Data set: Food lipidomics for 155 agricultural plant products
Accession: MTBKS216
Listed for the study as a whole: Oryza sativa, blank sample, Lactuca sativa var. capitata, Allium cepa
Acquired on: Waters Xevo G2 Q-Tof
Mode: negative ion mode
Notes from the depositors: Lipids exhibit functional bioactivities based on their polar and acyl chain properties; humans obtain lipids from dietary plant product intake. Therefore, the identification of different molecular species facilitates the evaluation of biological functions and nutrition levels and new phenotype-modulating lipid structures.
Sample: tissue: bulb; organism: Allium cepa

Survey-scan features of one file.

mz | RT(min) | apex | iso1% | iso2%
831.5756 | 4.99 | 2.9e2 | - | -
200.8576 | 4.99 | 2.2e2 | - | -
144.9195 | 4.99 | 2.4e2 | - | -
672.4639 | 5.00 | 5.1e2 | - | -
695.4664 | 5.00 | 4.7e2 | - | -
691.4387 | 5.00 | 4.4e2 | - | -
320.7141 | 5.01 | 3.2e2 | - | -
827.5653 | 5.01 | 3.9e2 | - | -
694.4547 | 5.01 | 3.3e2 | - | -
159.9730 | 5.01 | 2.8e2 | - | -
162.8367 | 5.01 | 2.5e2 | - | -
263.8895 | 5.02 | 3.3e2 | - | -
255.8221 | 5.02 | 3.0e2 | - | -
988.6308 | 5.02 | 2.3e2 | - | -
673.4691 | 5.02 | 2.2e2 | - | -
789.6053 | 5.02 | 1.9e2 | - | -
864.6345 | 5.02 | 3.9e2 | - | -
818.5839 | 5.02 | 2.5e2 | - | -
693.4470 | 5.03 | 5.2e2 | - | -
1050.7434 | 5.03 | 2.8e2 | - | -
598.4761 | 5.03 | 2.2e2 | - | -
142.8792 | 5.03 | 6.6e2 | - | -
771.5718 | 5.03 | 5.9e2 | - | -
221.8420 | 5.03 | 5.4e2 | - | -
134.0302 | 5.03 | 3.7e2 | - | -
123.0556 | 5.03 | 2.7e2 | - | -
768.4358 | 5.03 | 2.7e2 | - | -
832.5980 | 5.03 | 2.1e2 | - | -
503.4097 | 5.04 | 4.1e2 | - | -
697.4660 | 5.04 | 3.1e2 | - | -
804.5847 | 5.04 | 2.8e2 | - | -
819.5734 | 5.04 | 1.9e2 | - | -
767.4273 | 5.05 | 3.1e2 | - | -
485.2780 | 5.05 | 2.7e2 | - | -
771.5839 | 5.05 | 5.8e2 | - | -
769.4210 | 5.05 | 2.9e2 | - | -
692.4371 | 5.05 | 2.3e2 | - | -
796.5944 | 5.06 | 5.0e2 | - | -
891.6514 | 5.06 | 3.4e2 | - | -
953.5153 | 5.06 | 1.9e2 | - | -
830.5890 | 5.06 | 2.2e2 | - | -
201.7994 | 5.07 | 1.9e2 | - | -
219.8436 | 5.07 | 5.4e2 | - | -
322.7163 | 5.07 | 5.0e2 | - | -
124.0479 | 5.07 | 4.1e2 | - | -
803.5720 | 5.07 | 3.9e2 | - | -
844.6055 | 5.07 | 3.0e2 | - | -
762.6367 | 5.08 | 3.5e2 | - | -
219.9509 | 5.08 | 2.2e2 | - | -
789.4034 | 5.08 | 2.0e2 | - | -
199.8074 | 5.09 | 4.3e2 | - | -
790.6336 | 5.10 | 3.6e2 | - | -
840.5799 | 5.10 | 2.5e2 | - | -
159.9745 | 5.10 | 2.4e2 | - | -
798.5994 | 5.10 | 2.1e2 | - | -
827.6387 | 5.10 | 4.8e2 | - | -
858.6158 | 5.11 | 5.1e2 | - | -
827.5522 | 5.11 | 3.5e2 | - | -
672.4870 | 5.11 | 2.2e2 | - | -
693.4544 | 5.11 | 5.5e2 | - | -
144.8763 | 5.11 | 3.9e2 | - | -
137.0085 | 5.11 | 2.7e2 | - | -
826.6393 | 5.12 | 6.4e2 | - | -
723.5425 | 5.12 | 5.2e2 | - | -
602.5405 | 5.12 | 2.3e2 | - | -
696.4527 | 5.12 | 3.6e2 | - | -
697.4905 | 5.12 | 2.0e2 | - | -
724.5416 | 5.13 | 4.4e2 | - | -
123.0550 | 5.13 | 3.9e2 | - | -
672.4697 | 5.13 | 3.2e2 | - | -
106.0376 | 5.13 | 2.8e2 | - | -
127.0488 | 5.13 | 2.4e2 | - | -
854.5672 | 5.13 | 2.5e2 | - | -
723.5318 | 5.14 | 6.2e2 | - | -
673.4747 | 5.14 | 2.1e2 | - | -
827.5686 | 5.14 | 2.8e2 | - | -
804.6373 | 5.15 | 4.0e2 | - | -
101.9347 | 5.15 | 3.8e2 | - | -
485.2870 | 5.15 | 2.6e2 | - | -
940.5683 | 5.15 | 3.7e2 | - | -
691.4359 | 5.15 | 5.4e2 | - | -
845.6111 | 5.15 | 1.8e2 | - | -
828.5826 | 5.16 | 5.7e2 | - | -
698.5865 | 5.17 | 5.4e2 | - | -
695.4506 | 5.17 | 4.1e2 | - | -
692.4370 | 5.18 | 4.4e2 | - | -
901.6096 | 5.18 | 2.4e2 | - | -
844.6103 | 5.18 | 4.4e2 | - | -
767.4132 | 5.18 | 1.9e2 | - | -
715.5894 | 5.18 | 5.1e2 | - | -
696.4798 | 5.18 | 4.8e2 | - | -
900.5900 | 5.18 | 4.7e2 | - | -
812.5852 | 5.18 | 2.8e2 | - | -
255.8230 | 5.18 | 2.6e2 | - | -
106.0378 | 5.18 | 1.8e2 | - | -
689.5683 | 5.19 | 3.8e2 | 66 | -
698.4926 | 5.19 | 2.2e2 | 68 | -
261.9974 | 5.19 | 2.0e2 | - | -
816.5559 | 5.19 | 1.9e2 | - | -
688.5718 | 5.19 | 3.9e2 | - | -
827.5715 | 5.19 | 2.3e2 | - | -
938.5278 | 5.19 | 1.8e2 | - | -
693.4521 | 5.20 | 6.3e2 | - | -
142.8830 | 5.20 | 4.7e2 | - | -
760.6101 | 5.20 | 3.3e2 | - | -
998.7097 | 5.20 | 3.0e2 | - | -
945.6488 | 5.21 | 4.4e2 | - | -
199.8057 | 5.21 | 4.2e2 | - | -
828.5717 | 5.21 | 3.9e2 | - | -
101.9318 | 5.21 | 2.2e2 | - | -
699.6073 | 5.21 | 1.8e2 | - | -
195.8117 | 5.21 | 6.7e2 | - | -
159.9800 | 5.21 | 2.2e2 | - | -
804.6602 | 5.21 | 1.8e2 | - | -
697.4842 | 5.21 | 2.9e2 | - | -
999.7392 | 5.22 | 4.0e2 | - | -
937.5369 | 5.22 | 3.4e2 | - | -
939.5396 | 5.22 | 3.0e2 | - | -
559.4366 | 5.22 | 2.7e2 | - | -
221.8419 | 5.22 | 6.1e2 | - | -
946.6331 | 5.22 | 2.0e2 | - | -
144.8799 | 5.23 | 6.4e2 | - | -
695.4690 | 5.23 | 3.6e2 | - | -
187.9411 | 5.23 | 3.6e2 | - | -
998.7281 | 5.23 | 3.4e2 | - | -
879.6354 | 5.23 | 2.7e2 | - | -
396.3898 | 5.23 | 2.7e2 | - | -
688.5632 | 5.23 | 2.2e2 | - | -
200.8558 | 5.23 | 2.3e2 | - | -
826.5644 | 5.24 | 5.5e2 | - | -
945.6530 | 5.24 | 2.8e2 | - | -
261.8925 | 5.24 | 2.3e2 | - | -
769.5814 | 5.25 | 6.4e2 | - | -
774.6410 | 5.25 | 5.8e2 | - | -
672.4811 | 5.25 | 2.5e2 | - | -
802.5516 | 5.25 | 6.3e2 | - | -
803.6318 | 5.25 | 3.7e2 | - | -
257.8161 | 5.26 | 3.5e2 | - | -
791.4040 | 5.26 | 2.0e2 | - | -
926.6270 | 5.26 | 4.0e2 | - | -
194.0792 | 5.26 | 3.5e2 | - | -
261.8878 | 5.26 | 2.8e2 | - | -
320.7170 | 5.26 | 4.8e2 | - | -
769.5697 | 5.26 | 3.8e2 | - | -
697.4876 | 5.26 | 2.6e2 | - | -
1022.5259 | 5.26 | 2.5e2 | - | -
1003.6707 | 5.27 | 4.3e2 | - | -
956.6792 | 5.27 | 2.2e2 | - | -
124.0523 | 5.27 | 1.8e2 | - | -
785.5881 | 5.27 | 4.6e2 | - | -
826.5563 | 5.27 | 4.2e2 | - | -
830.5837 | 5.27 | 2.8e2 | - | -
670.4597 | 5.28 | 6.3e2 | - | -
324.7092 | 5.28 | 2.7e2 | - | -
672.4667 | 5.28 | 2.1e2 | - | -
770.5884 | 5.29 | 3.6e2 | - | -
695.4670 | 5.29 | 3.4e2 | - | -
257.8214 | 5.29 | 3.4e2 | - | -
517.4337 | 5.29 | 3.1e2 | - | -
219.8466 | 5.29 | 5.0e2 | - | -
122.0329 | 5.29 | 1.9e2 | - | -
785.5992 | 5.29 | 4.4e2 | - | -
255.8207 | 5.29 | 2.3e2 | - | -
754.4233 | 5.29 | 2.0e2 | - | -
261.8916 | 5.30 | 2.8e2 | - | -
1097.6666 | 5.30 | 1.9e2 | - | -
139.0058 | 5.30 | 2.4e2 | - | -
810.6122 | 5.31 | 2.6e2 | - | -
1035.6744 | 5.31 | 2.4e2 | - | -
1036.6772 | 5.31 | 2.6e2 | - | -
804.5733 | 5.31 | 1.8e2 | - | -
1045.6938 | 5.31 | 6.4e2 | - | -
318.7215 | 5.31 | 2.6e2 | - | -
1046.7251 | 5.32 | 6.0e2 | - | -
517.4271 | 5.32 | 3.0e2 | - | -
199.8056 | 5.32 | 6.5e2 | - | -
101.9331 | 5.32 | 2.5e2 | - | -
124.0511 | 5.32 | 1.8e2 | - | -
940.5633 | 5.33 | 4.0e2 | - | -
255.8253 | 5.33 | 3.7e2 | - | -
672.4837 | 5.33 | 3.2e2 | - | -
153.8688 | 5.33 | 2.8e2 | - | -
159.9749 | 5.33 | 2.7e2 | - | -
879.6519 | 5.33 | 2.1e2 | - | -
1047.7097 | 5.33 | 1.9e2 | - | -
844.5856 | 5.34 | 5.6e2 | - | -
697.4757 | 5.34 | 3.9e2 | - | -
106.0390 | 5.34 | 2.7e2 | - | -
828.6446 | 5.34 | 6.4e2 | - | -
787.6445 | 5.34 | 5.1e2 | - | -
221.8440 | 5.34 | 4.3e2 | - | -
858.6149 | 5.36 | 5.2e2 | - | -
324.7096 | 5.36 | 2.9e2 | - | -
221.8406 | 5.36 | 4.2e2 | - | -
174.9583 | 5.36 | 1.8e2 | - | -
142.8843 | 5.37 | 3.0e2 | - | -
787.6301 | 5.37 | 2.1e2 | - | -
926.6268 | 5.38 | 3.1e2 | - | -
144.8827 | 5.38 | 5.3e2 | - | -
106.0425 | 5.38 | 2.2e2 | - | -
601.4800 | 5.39 | 4.4e2 | - | -
160.8427 | 5.39 | 2.0e2 | - | -
130.0410 | 5.39 | 2.0e2 | - | -
830.6289 | 5.39 | 4.4e2 | - | -
219.8445 | 5.39 | 3.8e2 | - | -
700.6017 | 5.39 | 2.9e2 | - | -
187.9386 | 5.39 | 2.2e2 | - | -
139.0091 | 5.41 | 3.7e2 | - | -
697.4781 | 5.41 | 2.9e2 | - | -
123.0549 | 5.41 | 2.9e2 | - | -
136.0499 | 5.41 | 2.1e2 | - | -
673.5705 | 5.41 | 4.8e2 | - | -
872.6745 | 5.41 | 4.5e2 | - | -
797.5819 | 5.41 | 2.7e2 | - | -
146.8765 | 5.41 | 3.4e2 | - | -
858.6090 | 5.41 | 2.8e2 | - | -
255.8210 | 5.41 | 2.8e2 | - | -
124.0513 | 5.41 | 2.1e2 | - | -
574.4551 | 5.42 | 3.9e2 | - | -
954.5765 | 5.42 | 3.1e2 | - | -
137.0123 | 5.42 | 2.0e2 | - | -
862.6475 | 5.42 | 3.4e2 | - | -
601.4907 | 5.42 | 2.6e2 | - | -
942.5942 | 5.42 | 2.1e2 | - | -
712.6066 | 5.43 | 4.1e2 | - | -
887.6590 | 5.43 | 3.3e2 | - | -
700.5977 | 5.43 | 2.9e2 | - | -
674.5715 | 5.43 | 2.9e2 | - | -
984.6378 | 5.43 | 2.2e2 | - | -
110.0376 | 5.43 | 1.8e2 | - | -
672.5730 | 5.43 | 6.4e2 | - | -
826.5661 | 5.43 | 5.8e2 | - | -
860.6231 | 5.43 | 5.3e2 | - | -
802.5585 | 5.43 | 4.9e2 | - | -
975.7169 | 5.43 | 3.4e2 | - | -
702.5879 | 5.43 | 2.2e2 | - | -
226.8932 | 5.43 | 3.5e2 | - | -
672.4662 | 5.43 | 2.9e2 | - | -
868.6135 | 5.44 | 3.1e2 | - | -
940.6497 | 5.44 | 2.7e2 | - | -
485.2800 | 5.44 | 2.4e2 | - | -
974.7292 | 5.44 | 2.2e2 | - | -
713.6214 | 5.44 | 2.5e2 | - | -
871.6686 | 5.45 | 5.8e2 | - | -
324.7162 | 5.45 | 2.9e2 | - | -
695.4655 | 5.45 | 5.0e2 | - | -
574.4638 | 5.45 | 3.4e2 | - | -
985.6584 | 5.46 | 2.2e2 | - | -
671.4719 | 5.46 | 6.4e2 | - | -
320.7105 | 5.46 | 3.8e2 | - | -
101.9332 | 5.46 | 3.1e2 | - | -
107.0259 | 5.46 | 2.0e2 | - | -
320.7195 | 5.46 | 4.0e2 | - | -
922.6315 | 5.46 | 2.6e2 | - | -
828.5800 | 5.47 | 2.3e2 | - | -
225.7967 | 5.47 | 1.8e2 | - | -
783.5956 | 5.47 | 4.0e2 | 76 | -
860.6626 | 5.47 | 3.7e2 | - | -
858.6219 | 5.47 | 3.3e2 | - | -
862.6298 | 5.48 | 3.7e2 | - | -
826.5455 | 5.48 | 3.7e2 | - | -
261.8920 | 5.48 | 2.1e2 | - | -
137.0087 | 5.48 | 1.8e2 | - | -
788.6537 | 5.48 | 6.7e2 | 68 | -
162.8413 | 5.48 | 4.4e2 | - | -
134.0350 | 5.48 | 2.8e2 | - | -
1099.7170 | 5.48 | 2.5e2 | - | -
144.9229 | 5.48 | 2.3e2 | - | -
803.5732 | 5.48 | 2.1e2 | - | -
124.0524 | 5.49 | 2.8e2 | - | -
696.4785 | 5.49 | 4.2e2 | - | -
962.7166 | 5.49 | 3.7e2 | - | -
672.4706 | 5.49 | 3.7e2 | - | -
810.5992 | 5.49 | 2.1e2 | - | -
123.0550 | 5.49 | 3.0e2 | - | -
559.4715 | 5.49 | 2.4e2 | - | -
322.7176 | 5.49 | 2.0e2 | - | -
1098.7191 | 5.50 | 3.8e2 | - | -
918.5432 | 5.50 | 3.7e2 | - | -
892.6671 | 5.50 | 2.9e2 | - | -
673.4736 | 5.51 | 2.9e2 | - | -
845.6160 | 5.51 | 5.8e2 | - | -
902.7018 | 5.51 | 5.3e2 | 50 | -
485.2869 | 5.52 | 4.2e2 | - | -
1059.7283 | 5.52 | 2.5e2 | 67 | -
858.5999 | 5.53 | 4.4e2 | - | -
898.5209 | 5.53 | 4.3e2 | - | -
789.6502 | 5.54 | 3.4e2 | - | -
827.5541 | 5.55 | 2.4e2 | - | -
826.5642 | 5.56 | 4.7e2 | - | -
866.5865 | 5.56 | 3.6e2 | - | -
159.9767 | 5.56 | 2.7e2 | - | -
160.8435 | 5.56 | 1.9e2 | - | -
696.4598 | 5.56 | 1.8e2 | - | -
558.4687 | 5.57 | 5.2e2 | - | -
940.5264 | 5.57 | 3.6e2 | - | -
255.8230 | 5.57 | 3.4e2 | - | -
824.6158 | 5.58 | 5.4e2 | - | -
320.7180 | 5.58 | 3.7e2 | - | -
144.9211 | 5.58 | 2.5e2 | - | -
674.5822 | 5.58 | 4.5e2 | - | -
142.8810 | 5.58 | 3.8e2 | - | -
955.5858 | 5.58 | 2.1e2 | - | -
940.5704 | 5.59 | 4.1e2 | - | -
871.6210 | 5.59 | 5.0e2 | - | -
695.4566 | 5.59 | 4.0e2 | - | -
918.5509 | 5.59 | 3.2e2 | - | -
144.8835 | 5.59 | 3.2e2 | - | -
989.7132 | 5.59 | 2.7e2 | - | -
675.5887 | 5.59 | 3.1e2 | - | -
801.6177 | 5.59 | 1.9e2 | - | -
195.8129 | 5.60 | 6.3e2 | - | -
788.6597 | 5.60 | 3.2e2 | - | -
558.4564 | 5.60 | 2.9e2 | - | -
672.4568 | 5.60 | 5.6e2 | - | -
144.8796 | 5.60 | 4.8e2 | - | -
219.8445 | 5.61 | 4.8e2 | - | -
533.4369 | 5.61 | 2.8e2 | - | -
124.0543 | 5.61 | 2.7e2 | - | -
123.0548 | 5.61 | 2.2e2 | - | -
255.8197 | 5.61 | 2.1e2 | - | -
685.6158 | 5.61 | 5.6e2 | - | -
322.7112 | 5.61 | 5.6e2 | - | -
102.9315 | 5.61 | 2.5e2 | - | -
751.5605 | 5.62 | 2.3e2 | - | -
221.8452 | 5.62 | 3.9e2 | - | -
124.0511 | 5.62 | 3.3e2 | - | -
320.7154 | 5.63 | 3.9e2 | - | -
802.5570 | 5.63 | 2.6e2 | - | -
868.6008 | 5.63 | 2.4e2 | - | -
219.8474 | 5.63 | 6.0e2 | - | -
199.8049 | 5.63 | 4.8e2 | - | -
513.4271 | 5.63 | 3.2e2 | - | -
159.9733 | 5.63 | 3.2e2 | - | -
177.9001 | 5.63 | 2.4e2 | - | -
828.5530 | 5.63 | 2.4e2 | - | -
670.4594 | 5.64 | 5.6e2 | - | -
638.5885 | 5.64 | 3.9e2 | - | -
695.4700 | 5.64 | 3.1e2 | - | -
692.4350 | 5.64 | 2.9e2 | - | -
818.6278 | 5.64 | 2.7e2 | - | -
671.4726 | 5.64 | 6.2e2 | - | -
778.5831 | 5.64 | 6.3e2 | - | -
876.6466 | 5.64 | 3.2e2 | - | -
858.6205 | 5.65 | 5.4e2 | - | -
846.6197 | 5.65 | 3.3e2 | - | -
811.5958 | 5.65 | 2.4e2 | - | -
1096.6971 | 5.65 | 1.9e2 | - | -
701.5842 | 5.65 | 6.6e2 | - | -
697.4903 | 5.65 | 3.5e2 | - | -
127.0533 | 5.65 | 2.0e2 | - | -
841.6083 | 5.66 | 6.1e2 | - | -
713.6007 | 5.66 | 3.8e2 | - | -
142.8808 | 5.66 | 4.3e2 | - | -
681.6276 | 5.66 | 3.3e2 | - | -
883.6443 | 5.66 | 3.1e2 | - | -
299.8661 | 5.66 | 2.6e2 | - | -
297.8653 | 5.66 | 2.1e2 | - | -
137.0104 | 5.67 | 2.4e2 | - | -
868.6189 | 5.67 | 2.2e2 | - | -
887.6606 | 5.67 | 3.7e2 | - | -
719.5994 | 5.67 | 3.0e2 | - | -
1075.7107 | 5.67 | 2.4e2 | - | -
696.4614 | 5.67 | 2.0e2 | - | -
810.6029 | 5.67 | 5.5e2 | - | -
320.7236 | 5.67 | 2.1e2 | - | -
219.8435 | 5.68 | 5.9e2 | - | -
134.0359 | 5.68 | 2.7e2 | - | -
146.8796 | 5.68 | 1.9e2 | - | -
765.6345 | 5.68 | 2.1e2 | - | -
695.4598 | 5.69 | 4.5e2 | - | -
221.8434 | 5.69 | 3.5e2 | - | -
954.5585 | 5.69 | 3.1e2 | - | -
1076.6730 | 5.69 | 2.9e2 | - | -
831.6340 | 5.69 | 2.8e2 | - | -
261.8969 | 5.69 | 2.6e2 | - | -
1074.6851 | 5.69 | 2.3e2 | - | -
857.6112 | 5.70 | 6.3e2 | - | -
101.9369 | 5.70 | 1.9e2 | - | -
144.8818 | 5.70 | 5.4e2 | - | -
872.6219 | 5.71 | 6.6e2 | - | -
697.4761 | 5.71 | 3.5e2 | - | -
694.4508 | 5.71 | 4.1e2 | - | -
1012.5564 | 5.71 | 3.5e2 | - | -
810.5883 | 5.72 | 6.2e2 | - | -
844.6115 | 5.72 | 5.5e2 | 86 | -
888.6666 | 5.72 | 2.5e2 | - | -
1074.7263 | 5.72 | 4.5e2 | - | -
199.8050 | 5.72 | 4.3e2 | - | -
817.5268 | 5.72 | 1.8e2 | - | -
843.6004 | 5.74 | 6.2e2 | - | -
797.6060 | 5.74 | 5.2e2 | - | -
1100.7266 | 5.74 | 5.2e2 | 72 | -
695.4747 | 5.74 | 3.3e2 | - | -
1102.7054 | 5.74 | 2.9e2 | - | -
102.9305 | 5.74 | 2.1e2 | - | -
906.6895 | 5.74 | 5.7e2 | 57 | -
1075.7285 | 5.74 | 3.9e2 | - | -
1030.6839 | 5.74 | 2.7e2 | - | -
106.0386 | 5.74 | 2.1e2 | - | -
